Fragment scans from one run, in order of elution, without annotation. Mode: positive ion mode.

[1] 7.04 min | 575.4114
# peak_mz	Rel. Int.
183.0345	0.06
195.8449	0.06
205.0161	0.05
250.1490	0.05
311.2022	0.04
325.1789	0.06
327.2891	0.07
333.1265	0.06
337.1015	0.13
343.1876	0.05
367.2175	0.05
369.2341	0.05
379.1730	0.05
379.7294	0.05
396.2649	0.07
405.2657	0.05
421.2918	0.04
435.3126	0.05
435.9565	0.04
445.2309	0.04
500.1641	0.04
514.3694	0.05
541.3513	0.06
555.3190	0.05
557.5020	0.07
572.4559	0.05
573.3896	0.08
575.4127	1.00

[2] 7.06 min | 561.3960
# peak_mz	Rel. Int.
116.0603	0.08
158.1073	0.09
173.1338	0.07
173.7970	0.08
232.1425	0.09
238.2441	0.09
249.1397	0.07
249.1827	0.08
252.1584	0.07
289.1132	0.08
297.2066	0.07
339.2025	0.08
346.9515	0.08
359.2670	0.08
361.2125	0.08
363.2391	0.07
395.3427	0.09
405.2178	0.09
411.2256	0.10
453.3423	0.09
481.3459	0.08
482.4917	0.08
491.2927	0.08
495.1427	0.07
499.3531	0.09
540.1066	0.07
550.1813	0.08
561.3976	1.00

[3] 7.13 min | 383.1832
# peak_mz	Rel. Int.
128.8817	0.05
142.9429	0.07
158.9266	0.08
195.0463	0.06
203.1735	0.08
243.2497	0.05
253.1199	0.07
254.2929	0.09
293.2224	0.06
308.1270	0.05
310.7844	0.05
312.7806	0.06
319.2945	0.05
324.3239	0.11
324.8308	0.06
324.9671	0.03
325.1996	0.08
338.2938	0.06
338.3340	0.05
341.2074	0.08
363.1971	0.03
363.4285	0.04
366.3761	0.13
378.9695	0.03
381.3289	0.21
383.1830	1.00

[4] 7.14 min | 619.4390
# peak_mz	Rel. Int.
115.0546	0.06
151.1040	0.05
174.9822	0.07
206.9614	0.06
230.8946	0.06
261.0949	0.06
296.2635	0.06
317.2101	0.07
325.1955	0.05
341.2397	0.07
362.2494	0.05
367.9997	0.05
368.2479	0.05
425.1282	0.06
435.3373	0.05
440.4518	0.06
441.3880	0.07
445.2728	0.05
465.7806	0.06
477.2680	0.05
519.3557	0.06
526.3963	0.05
601.4149	0.05
616.1980	0.05
616.3584	0.07
617.3775	0.05
617.7872	0.05
619.4378	1.00

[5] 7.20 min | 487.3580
# peak_mz	Rel. Int.
105.0723	0.06
133.1097	0.07
159.0799	0.07
227.0761	0.07
237.1733	0.06
247.8849	0.04
255.1700	0.06
289.1507	0.05
308.2533	0.04
330.6830	0.06
331.6646	0.06
349.1792	0.06
355.2233	0.06
371.0497	0.05
385.1948	0.06
426.2870	0.05
428.9045	0.09
429.4117	0.05
443.2599	0.05
447.3676	0.06
453.8019	0.08
455.6737	0.07
469.3233	0.08
484.2468	0.05
484.8514	0.07
485.2732	0.06
485.3248	0.05
487.3618	1.00

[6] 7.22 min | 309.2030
# peak_mz	Rel. Int.
145.1911	0.03
169.8032	0.03
196.9609	0.02
197.0734	0.06
233.8045	0.05
258.8522	0.04
275.1967	0.05
275.2924	0.04
289.1880	0.03
291.1646	0.06
293.2502	0.04
304.6750	0.02
304.9599	0.04
306.1985	0.02
307.1501	0.03
307.2291	0.07
309.2046	1.00

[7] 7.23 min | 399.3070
# peak_mz	Rel. Int.
91.9564	0.05
111.0049	0.06
119.0839	0.06
121.1014	0.04
129.0243	0.04
152.0305	0.04
178.7890	0.04
185.0815	0.04
209.8840	0.04
250.3100	0.05
269.2203	0.04
283.9488	0.06
285.1808	0.11
288.2748	0.04
289.1711	0.04
293.0569	0.04
347.3301	0.05
354.2562	0.04
371.9359	0.04
378.3272	0.06
381.2303	0.05
395.1688	0.04
396.2537	0.05
397.1892	0.05
397.2636	0.05
397.2924	0.09
397.3836	0.04
399.3089	1.00

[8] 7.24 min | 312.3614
# peak_mz	Rel. Int.
108.1051	0.04
109.1069	0.06
121.1036	0.04
135.0502	0.04
149.0566	0.04
149.0662	0.05
151.0357	0.05
153.0949	0.04
160.9808	0.04
175.1431	0.04
185.1329	0.03
193.1637	0.04
195.9342	0.04
199.0276	0.04
203.2022	0.03
211.9622	0.03
218.7705	0.04
225.0202	0.04
247.2491	0.04
257.7453	0.04
282.2007	0.05
289.1980	0.06
296.9186	0.04
309.2097	0.05
310.2062	0.10
310.7462	0.04
312.3601	1.00

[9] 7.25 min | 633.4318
# peak_mz	Rel. Int.
169.0492	0.17
179.1990	0.15
203.0660	0.15
219.1357	0.20
248.0321	0.20
256.0164	0.19
284.0862	0.17
319.1171	0.21
321.2218	0.20
337.1181	0.18
339.2064	0.16
362.9245	0.16
379.2567	0.16
381.3333	0.26
393.2284	0.11
415.2881	0.20
425.3299	0.16
439.3587	0.15
454.9897	0.21
456.2430	0.21
459.1257	0.16
532.4282	0.15
571.3333	0.27
589.9119	0.15
616.4531	0.12
630.9022	0.21
631.2212	0.16
633.4330	1.00

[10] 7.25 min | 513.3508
# peak_mz	Rel. Int.
154.0371	0.17
163.1116	0.13
185.1299	0.16
195.1133	0.18
198.0853	0.17
207.1450	0.22
227.0580	0.16
263.1588	0.18
273.1829	0.15
275.1863	0.15
285.1756	0.35
310.2027	0.14
311.2868	0.18
312.2990	0.14
323.2011	0.17
377.2864	0.15
381.1001	0.13
393.3192	0.18
393.9075	0.22
397.2712	0.36
399.2782	0.16
405.2581	0.17
453.3609	0.16
476.1388	0.14
497.3909	0.20
510.3407	0.14
511.2870	0.18
513.3542	1.00

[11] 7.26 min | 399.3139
# peak_mz	Rel. Int.
95.0491	0.41
154.9821	0.44
199.8793	0.13
206.2093	0.15
253.1266	0.39
259.1596	0.37
261.1435	0.38
279.1530	0.22
280.1048	0.30
285.1769	1.00
287.1943	0.20
297.1758	0.17
306.9337	0.25
315.1439	0.32
323.8133	0.27
329.1934	0.15
346.3143	0.27
354.2897	0.27
359.2596	0.31
364.2908	0.31
376.2086	0.26
389.3504	0.22
390.8638	0.22
395.0737	0.22
397.3018	0.33

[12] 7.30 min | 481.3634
# peak_mz	Rel. Int.
109.0965	0.12
111.0783	0.16
125.0915	0.15
137.1375	0.13
196.9636	0.14
211.1429	0.14
213.1519	0.13
225.0679	0.17
227.0040	0.12
235.1392	0.12
241.1592	0.13
242.2236	0.14
283.1800	0.18
333.2321	0.15
345.3223	0.15
350.1844	0.15
365.1497	0.11
373.2034	0.11
441.2631	0.12
444.4085	0.11
457.1786	0.13
460.7988	0.13
463.3530	0.12
465.3896	0.16
466.3870	0.14
479.2984	0.18
479.3476	0.23
481.3620	1.00

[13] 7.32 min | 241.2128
# peak_mz	Rel. Int.
97.0680	0.22
97.0915	0.16
107.0832	0.25
111.0825	0.20
121.1044	0.26
125.0959	0.21
126.0997	0.14
129.0943	0.20
136.1262	0.23
139.0671	0.21
139.1141	0.35
140.1136	0.16
143.1049	0.17
149.1318	0.46
153.1271	0.17
163.1369	0.17
165.1631	0.22
167.1402	0.27
175.2142	0.17
181.1599	0.22
185.1491	0.16
199.1705	0.26
204.9223	0.22
205.1942	0.92
206.2115	0.22
223.2074	1.00
227.0430	0.14
241.2097	0.27

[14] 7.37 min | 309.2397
# peak_mz	Rel. Int.
101.0635	0.38
103.0925	0.48
107.0874	0.37
115.0249	0.41
118.1409	0.34
169.8861	0.21
177.0500	0.24
191.1813	0.39
205.1446	0.30
210.1233	0.38
219.2182	0.17
227.1720	0.22
229.2260	0.30
248.1826	0.45
267.1658	0.68
268.1696	0.10
269.1940	0.33
275.2692	0.38
275.7053	0.55
280.9015	0.30
283.9352	0.14
285.1794	0.39
288.1801	0.38
293.2841	0.50
303.1759	0.34
307.1848	0.30
307.2216	0.86
309.2381	1.00

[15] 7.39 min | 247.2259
# peak_mz	Rel. Int.
116.0731	0.12
153.1218	0.11
163.1979	0.04
173.1023	0.17
173.1553	0.17
192.1359	0.12
195.0741	0.14
210.1981	0.11
229.2128	1.00
230.2215	0.24
231.2457	0.09
245.2032	0.05
247.2265	0.52

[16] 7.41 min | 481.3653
# peak_mz	Rel. Int.
132.9559	0.09
217.1955	0.07
263.2351	0.09
281.1351	0.08
283.1812	0.10
285.0330	0.09
307.1953	0.09
310.0169	0.09
313.2142	0.07
344.1510	0.10
365.1347	0.08
382.1811	0.07
403.1693	0.07
409.3633	0.09
415.0732	0.07
422.3265	0.09
423.3251	0.07
437.3336	0.10
443.3101	0.10
460.4317	0.09
461.2435	0.09
463.3318	0.08
466.3762	0.10
477.9603	0.08
479.1882	0.09
479.2739	0.09
479.3455	0.28
481.3654	1.00

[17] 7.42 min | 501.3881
# peak_mz	Rel. Int.
177.1666	0.11
210.1435	0.10
215.1091	0.11
229.1442	0.10
265.9417	0.05
267.1570	0.06
273.1786	1.00
274.1830	0.06
291.1747	0.08
293.3523	0.10
295.2131	0.09
299.1865	0.08
300.1477	0.10
334.0029	0.06
350.1920	0.06
367.2523	0.06
374.2732	0.08
382.2628	0.10
402.4623	0.06
420.1737	0.09
421.4067	0.10
481.3691	0.07
485.2853	0.08
485.3511	0.05
498.3591	0.07
498.3947	0.12
499.2570	0.11
499.3667	0.14

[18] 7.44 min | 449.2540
# peak_mz	Rel. Int.
78.9912	0.07
116.0668	0.08
203.9320	0.10
223.1075	0.09
259.0251	0.06
281.0817	0.06
311.2517	0.07
312.2111	0.07
317.1823	0.06
320.1134	0.05
323.2620	0.08
335.2590	0.06
341.1704	0.08
366.8557	0.05
367.3782	0.07
368.1339	0.08
369.3000	1.00
369.8620	0.05
370.2956	0.23
371.2795	0.07
372.1853	0.06
372.3043	0.06
404.2811	0.06
428.3605	0.08
430.3648	0.06
444.2451	0.10
447.3464	0.06
449.2576	0.28

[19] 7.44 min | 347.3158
# peak_mz	Rel. Int.
111.1182	1.00
137.1026	0.96
149.0147	0.55
151.0967	0.94
173.1470	0.64
227.2050	0.70
246.2330	0.66
275.1999	0.32
300.1546	0.79
301.2003	0.55
319.1918	0.83
322.0857	0.75
327.3003	0.66
333.3122	0.70

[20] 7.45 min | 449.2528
# peak_mz	Rel. Int.
133.0246	0.06
188.1045	0.07
243.9364	0.05
247.0987	0.08
302.0608	0.07
317.2034	0.07
323.2510	0.07
329.2076	0.08
342.6864	0.06
344.9635	0.06
365.1230	0.07
369.2986	1.00
369.9077	0.09
370.1374	0.07
370.3008	0.27
371.2996	0.06
391.2414	0.07
402.8413	0.06
409.2180	0.09
411.3588	0.06
439.1541	0.06
446.2690	0.07
446.3658	0.10
447.2559	0.07
447.2838	0.06
447.3096	0.07
447.3597	0.07
449.2510	0.21

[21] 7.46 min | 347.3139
# peak_mz	Rel. Int.
133.0809	1.00
146.1759	0.98
151.1457	0.61
208.1917	0.61
233.2203	0.67
235.1422	0.73
257.9657	0.67
304.1676	0.80
311.2761	0.47
331.1860	0.43
332.7888	0.88
333.2865	0.75
345.2260	0.82

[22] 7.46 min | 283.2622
# peak_mz	Rel. Int.
90.8754	0.64
97.0660	0.93
125.0937	0.66
127.1096	1.00
133.1004	0.58
135.1149	0.56
136.1185	0.78
157.1202	0.81
160.8999	0.71
163.1496	0.69
182.1793	0.20
187.1204	0.71
187.1476	0.51
219.2156	0.63
227.1568	0.39
237.2221	0.64
240.1680	0.10
243.8743	0.75
254.2581	0.47
281.2150	0.85
281.2550	0.66
283.2614	0.63

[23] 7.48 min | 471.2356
# peak_mz	Rel. Int.
80.8738	0.05
119.0838	0.06
142.9374	0.11
143.0668	0.07
150.1173	0.08
169.0750	0.07
175.1483	0.05
190.9790	0.06
221.1585	0.07
303.2346	0.05
325.2724	0.06
331.1606	0.08
369.2266	0.09
371.7090	0.07
391.2769	0.07
403.2090	0.06
409.1335	0.05
409.3187	0.06
435.3003	0.06
436.7716	0.08
450.2808	0.05
453.3546	0.08
454.3486	0.04
461.2217	0.07
469.3574	0.05
469.4393	0.06
469.7239	0.05
471.2342	1.00

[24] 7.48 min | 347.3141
# peak_mz	Rel. Int.
101.8493	0.82
107.0872	0.52
139.0061	0.23
153.0431	0.25
153.1539	0.38
163.0632	0.70
175.1535	0.66
230.0307	0.59
235.1391	0.77
255.1762	0.52
301.2118	0.55
303.2728	0.48
306.2400	0.59
320.8579	0.21
328.2117	0.98
340.8724	1.00
345.2526	0.61

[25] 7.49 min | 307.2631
# peak_mz	Rel. Int.
95.0859	0.27
117.0746	0.39
121.0991	0.42
123.0784	0.41
127.1635	0.35
135.1241	0.45
137.1281	0.30
149.0948	0.23
151.1530	0.27
155.0861	0.52
155.1084	0.32
165.1335	0.30
197.1535	0.31
201.1616	0.30
205.1530	0.30
222.7686	0.32
242.0377	0.29
261.2200	0.38
272.8769	0.24
278.1693	0.30
284.1565	0.37
303.8866	0.17
305.1265	0.23
305.1764	0.34
307.2601	1.00

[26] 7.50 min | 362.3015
# peak_mz	Rel. Int.
91.1223	0.06
149.0487	0.08
190.8085	0.05
209.0829	0.05
218.0468	0.06
226.9518	0.04
230.0790	0.05
246.7828	0.05
250.0831	0.05
269.3082	0.09
314.2575	0.07
321.9569	0.05
322.0391	0.04
322.7896	0.03
327.2605	0.07
328.2514	0.06
336.2910	0.05
342.1930	0.06
342.2261	0.05
345.2335	0.06
360.3241	0.07
360.3937	0.09
362.3044	1.00

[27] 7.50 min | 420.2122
# peak_mz	Rel. Int.
201.1842	0.12
209.2211	0.12
210.1001	0.09
242.9707	0.15
269.2364	0.09
291.1303	0.13
293.1851	0.16
305.1126	0.15
307.2056	0.16
311.1832	0.16
316.1904	0.11
324.2538	0.13
327.3109	0.14
337.7269	0.09
353.2900	0.11
371.1337	0.04
377.2785	0.10
381.9980	0.17
405.1497	0.09
407.3400	0.11
418.2947	0.12
420.2122	1.00

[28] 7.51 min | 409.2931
# peak_mz	Rel. Int.
233.1413	0.25
252.0067	0.27
257.0044	0.29
257.0395	0.25
265.1404	0.23
281.1717	0.27
290.3600	0.11
290.7603	0.17
292.2929	0.26
299.1946	0.74
307.3207	0.17
309.2567	0.19
315.2850	0.25
317.1999	0.18
335.2297	0.28
342.1377	0.13
367.1910	0.37
369.2420	0.27
371.7781	0.32
389.9906	0.27
390.2618	0.21
393.3821	0.16
407.2750	1.00
407.3239	0.29

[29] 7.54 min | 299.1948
# peak_mz	Rel. Int.
121.1079	0.20
125.1315	0.20
139.1516	0.18
151.1481	0.13
161.1373	0.17
169.1449	0.13
181.1545	0.15
205.2043	0.22
207.2107	0.16
217.1983	0.19
219.2137	0.45
220.2122	0.15
233.1747	0.21
235.2063	0.20
235.2276	0.14
236.1963	0.14
237.2234	0.14
257.2501	0.20
299.1977	1.00

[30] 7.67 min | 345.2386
# peak_mz	Rel. Int.
154.1976	0.07
163.0743	0.16
165.1310	0.06
183.1639	0.05
211.1892	0.06
233.0715	0.05
237.0598	0.05
238.7482	0.04
244.9821	0.04
251.1355	0.06
267.1569	0.07
273.1795	0.04
274.2926	0.06
275.0909	0.05
287.1740	0.04
305.1197	0.03
305.2309	0.05
307.3138	0.05
324.0532	0.08
327.2858	0.06
343.2322	0.05
345.2398	1.00

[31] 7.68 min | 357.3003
# peak_mz	Rel. Int.
97.0994	0.21
100.0635	0.14
135.1242	0.19
149.1313	0.21
163.0810	0.17
214.2342	0.23
219.0090	0.24
228.2051	0.21
247.2177	0.15
247.2407	0.45
248.2515	0.19
265.2535	0.28
266.2578	0.29
283.2682	0.09
291.8066	0.20
314.2929	0.09
314.7306	0.11
315.2887	0.18
316.3002	0.09
332.3136	0.23
333.3048	0.19
339.2799	0.22
340.2865	0.17
345.7737	0.21
349.7005	0.30
355.2622	1.00
355.2995	0.22
355.3582	0.26

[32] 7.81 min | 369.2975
# peak_mz	Rel. Int.
131.1011	0.03
142.8526	0.02
155.9847	0.02
201.0769	0.03
226.8869	0.02
231.9970	0.02
232.1364	0.03
254.7439	0.03
256.1149	0.02
276.2738	0.02
279.8116	0.02
299.3618	0.02
305.8361	0.03
307.1986	0.03
308.2285	0.02
312.0983	0.02
324.3235	0.05
352.2059	0.02
352.2918	0.03
359.3424	0.02
361.8445	0.03
367.1467	0.05
367.3149	0.04
369.2966	1.00

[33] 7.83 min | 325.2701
# peak_mz	Rel. Int.
162.1268	0.05
171.1362	0.06
177.8003	0.07
188.7822	0.05
191.9761	0.05
195.1410	0.04
199.8934	0.06
201.0121	0.05
219.2153	0.05
237.2247	0.04
244.8856	0.05
252.2470	0.05
262.2253	0.05
268.2739	0.06
279.2664	0.04
280.2681	0.02
283.0505	0.03
289.2792	0.05
307.1988	0.07
311.2868	0.04
319.8535	0.06
323.1510	0.04
323.2417	0.07
325.2718	1.00

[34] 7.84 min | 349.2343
# peak_mz	Rel. Int.
210.1290	0.20
249.1084	0.16
271.1733	0.13
271.2323	0.14
281.2719	0.11
283.0472	0.06
289.3164	0.23
296.0721	0.15
307.1813	0.09
332.2846	0.16
333.1414	0.15
339.2284	0.18
342.6682	0.09
346.1255	0.16
347.2553	1.00
347.6824	0.11
349.2293	0.32

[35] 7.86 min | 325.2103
# peak_mz	Rel. Int.
75.0405	0.11
135.9444	0.13
139.1446	0.09
141.1639	0.10
147.1208	0.11
151.1139	0.08
165.1233	0.10
167.1757	0.13
187.1449	0.12
225.0350	0.10
246.2329	0.09
246.9642	0.07
262.2252	0.09
264.2350	0.13
265.1437	0.10
279.2313	0.18
279.2592	0.15
286.2910	0.13
306.8848	0.13
307.3801	0.13
323.1831	0.08
323.2117	0.09
325.2084	1.00

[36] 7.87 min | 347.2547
# peak_mz	Rel. Int.
111.0615	0.04
126.1600	0.04
166.9724	0.06
174.9324	0.09
185.2113	0.04
192.8291	0.03
207.2108	0.06
225.7791	0.05
235.1277	0.07
271.1208	0.04
271.8029	0.05
285.2177	0.05
289.1843	0.04
291.3070	0.08
300.3648	0.06
303.2173	0.06
303.2867	0.05
304.2302	0.06
342.7934	0.04
343.7927	0.04
345.2340	0.20
347.2529	1.00

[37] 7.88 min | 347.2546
# peak_mz	Rel. Int.
137.0746	0.03
137.1702	0.03
153.0210	0.05
173.8994	0.03
190.1740	0.04
215.0361	0.06
220.9633	0.02
263.0995	0.05
264.7421	0.05
302.2271	0.05
302.2513	0.02
304.2616	0.04
307.1918	0.03
327.2859	0.04
334.3122	0.06
342.2741	0.06
342.8857	0.02
343.9811	0.02
345.1264	0.02
345.1670	0.03
345.2417	0.07
347.2535	1.00

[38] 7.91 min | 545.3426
# peak_mz	Rel. Int.
95.9066	0.50
109.0985	0.36
123.0441	0.33
124.0407	0.43
134.1011	0.41
147.8725	0.40
153.1588	0.44
156.9556	0.30
161.1019	0.43
167.0727	0.28
195.0909	0.32
197.1199	0.28
214.0448	0.58
243.1661	0.31
256.1340	0.32
274.1738	0.34
311.1540	0.86
337.2917	0.42
356.9356	0.30
379.1983	0.32
380.1873	0.37
485.3594	0.38
521.3128	0.31
529.3965	0.29
530.4045	0.31
542.3809	0.31
543.3675	0.58
545.3472	1.00

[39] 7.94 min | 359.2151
# peak_mz	Rel. Int.
133.1027	0.19
151.0870	0.15
163.0734	0.12
203.0744	0.11
227.1299	0.18
235.0018	0.17
275.2492	0.13
280.2246	0.11
285.1135	0.13
287.1910	0.28
296.2980	0.18
299.2000	0.13
303.7895	0.16
313.2069	0.16
316.9022	0.14
323.3620	0.16
333.2502	0.06
342.2924	0.10
359.2135	1.00

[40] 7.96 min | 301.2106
# peak_mz	Rel. Int.
104.8704	0.50
164.1555	0.32
182.1579	0.41
184.8974	0.26
187.0879	0.43
201.1223	0.05
213.9053	0.25
249.1619	0.05
258.2495	0.31
275.2527	0.29
276.2740	0.15
299.1968	0.34
301.2076	1.00

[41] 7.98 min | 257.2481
# peak_mz	Rel. Int.
92.0270	0.18
102.1006	0.16
103.0742	0.16
111.0804	0.22
117.0983	0.22
127.1075	0.27
129.1237	0.22
131.1194	0.23
135.1265	0.20
139.1070	0.18
139.1235	0.28
149.1411	0.19
155.0812	0.15
167.0805	0.20
167.1397	0.23
187.1749	0.23
195.0993	0.24
195.1883	0.08
202.1962	0.18
207.1592	0.14
213.1809	0.21
222.2313	0.11
223.7501	0.20
237.2038	0.17
237.2253	0.23
239.2344	0.23
255.2208	0.19
257.2488	1.00

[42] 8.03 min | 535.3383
# peak_mz	Rel. Int.
97.0992	0.09
107.0850	0.11
125.0891	0.12
135.1147	0.10
184.1103	0.10
225.1124	0.09
227.2136	0.08
255.2257	0.12
257.2353	0.09
263.2282	0.11
279.2123	0.09
280.2310	0.09
302.2093	0.10
325.2972	0.14
362.2379	0.09
409.3022	0.09
445.3021	0.09
465.3063	0.09
468.3329	0.11
472.1032	0.09
497.3036	0.10
497.3412	0.11
501.4644	0.11
532.2528	0.10
532.3365	0.10
533.3111	0.09
533.3682	0.09
535.3407	1.00

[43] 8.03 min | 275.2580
# peak_mz	Rel. Int.
86.0683	0.21
107.0871	0.16
111.1138	0.15
115.0567	0.18
135.0754	0.17
173.1572	0.06
177.1239	0.15
193.9803	0.19
219.2120	0.20
257.2483	1.00
257.3009	0.06
258.2518	0.27
259.2489	0.15
260.2722	0.21

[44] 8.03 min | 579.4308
# peak_mz	Rel. Int.
144.0802	0.29
199.1369	0.23
225.1094	0.20
254.1432	0.22
255.1695	0.20
269.2850	0.22
299.1721	0.23
301.2087	0.92
302.1193	0.22
320.6829	0.22
324.1530	0.26
366.2835	0.26
386.7307	0.23
421.2343	0.30
432.3110	0.23
441.2834	0.22
461.7686	0.21
514.3466	0.21
527.3875	0.22
535.3201	0.21
536.3367	0.21
573.4047	0.23
573.8971	0.21
576.3575	0.21
576.8943	0.22
577.4001	0.79
577.5145	0.22
579.4272	1.00

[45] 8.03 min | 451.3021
# peak_mz	Rel. Int.
111.0425	0.09
116.1374	0.10
121.0683	0.11
158.0645	0.10
177.1107	0.10
190.1655	0.16
216.1463	0.10
252.1613	0.08
253.2053	0.13
267.1402	0.10
290.1426	0.09
292.8611	0.11
303.7162	0.11
331.2074	0.08
341.3610	0.09
381.2871	0.08
383.3096	0.12
385.2354	0.08
386.2338	0.09
405.3255	0.13
411.2214	0.13
433.3338	0.09
449.2760	0.18
449.2887	0.11
449.3231	0.29
449.3938	0.08
449.4824	0.10
451.3009	1.00

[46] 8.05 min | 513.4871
# peak_mz	Rel. Int.
132.0965	0.23
205.1216	0.20
217.1923	0.23
235.1298	0.17
239.2364	1.00
239.8841	0.22
240.2449	0.20
247.2269	0.26
249.1498	0.23
257.2438	0.56
264.1753	0.22
274.7837	0.18
323.2615	0.24
353.2331	0.20
354.2549	0.24
357.2701	0.17
371.2493	0.27
387.2399	0.21
399.2499	0.22
400.1651	0.31
413.2418	0.20
429.3079	0.18
455.3134	0.25
472.2678	0.25
472.3457	0.18
496.3832	0.21
497.0308	0.20
511.3227	0.35

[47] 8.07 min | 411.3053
# peak_mz	Rel. Int.
142.9310	0.10
221.2442	0.20
251.1983	0.13
301.1412	0.13
301.2099	0.14
317.2422	0.15
334.8214	0.17
368.6682	0.11
370.9111	0.13
394.3535	0.14
394.4034	0.09
395.4135	0.11
396.3719	0.10
396.4035	0.11
409.2609	0.18
411.3051	1.00

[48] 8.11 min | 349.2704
# peak_mz	Rel. Int.
76.9298	0.02
128.9835	0.03
149.1556	0.09
155.8530	0.05
192.2077	0.05
281.9264	0.05
301.2105	0.05
309.1273	0.04
318.9285	0.03
324.9566	0.07
326.2747	0.07
329.8580	0.03
331.2910	0.05
345.4295	0.03
345.8032	0.04
347.2593	0.28
349.2722	1.00

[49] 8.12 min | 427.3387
# peak_mz	Rel. Int.
95.0510	0.10
107.0810	0.06
165.1872	0.06
195.7698	0.08
241.2519	0.04
287.0964	0.06
287.2077	0.07
289.7464	0.06
296.1644	0.08
302.0643	0.08
325.3227	0.06
327.2209	0.10
329.2402	0.04
331.2657	0.07
362.2800	0.08
370.2791	0.05
376.0578	0.08
385.1663	0.08
391.2927	0.07
396.2770	0.08
409.3470	0.07
420.1326	0.09
424.3000	0.07
425.0383	0.07
425.2040	0.05
425.2841	0.09
425.3337	0.15
427.3369	1.00

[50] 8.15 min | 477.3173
# peak_mz	Rel. Int.
99.0804	0.04
109.0985	0.03
137.0582	0.03
138.9067	0.03
171.1022	0.03
209.1894	0.03
250.0200	0.03
266.1459	0.03
275.2326	0.03
283.1742	0.03
303.2311	0.03
309.2741	0.03
339.2134	0.03
343.1065	0.04
351.2652	0.03
379.2681	0.03
383.3216	0.03
391.3831	0.04
403.0810	0.03
411.1771	0.03
428.4713	0.03
439.3111	0.04
459.2788	0.03
474.3163	0.17
474.3941	0.03
474.8183	0.15
475.3185	0.17
477.3175	1.00

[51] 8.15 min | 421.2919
# peak_mz	Rel. Int.
94.0426	0.25
103.8658	0.17
127.1096	0.24
141.0858	0.06
163.1496	0.18
205.1216	0.16
223.1311	0.33
283.2479	0.24
315.3203	0.03
334.3009	0.28
339.1877	0.21
343.1766	0.21
350.1507	0.19
352.3029	0.22
357.1762	0.19
362.3557	0.13
378.2493	0.14
378.2919	0.25
383.3411	0.14
405.3539	0.21
418.3271	0.23
418.8728	0.10
419.3037	0.18
421.2977	1.00

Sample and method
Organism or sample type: Homo sapiens
MS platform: maXis
Sample: extract: ethanol-water (1:1); material: skin swab; method: electrospray ionization (positive), C18 reverse phase, maXis Impact; clinical group: healthy
Dataset: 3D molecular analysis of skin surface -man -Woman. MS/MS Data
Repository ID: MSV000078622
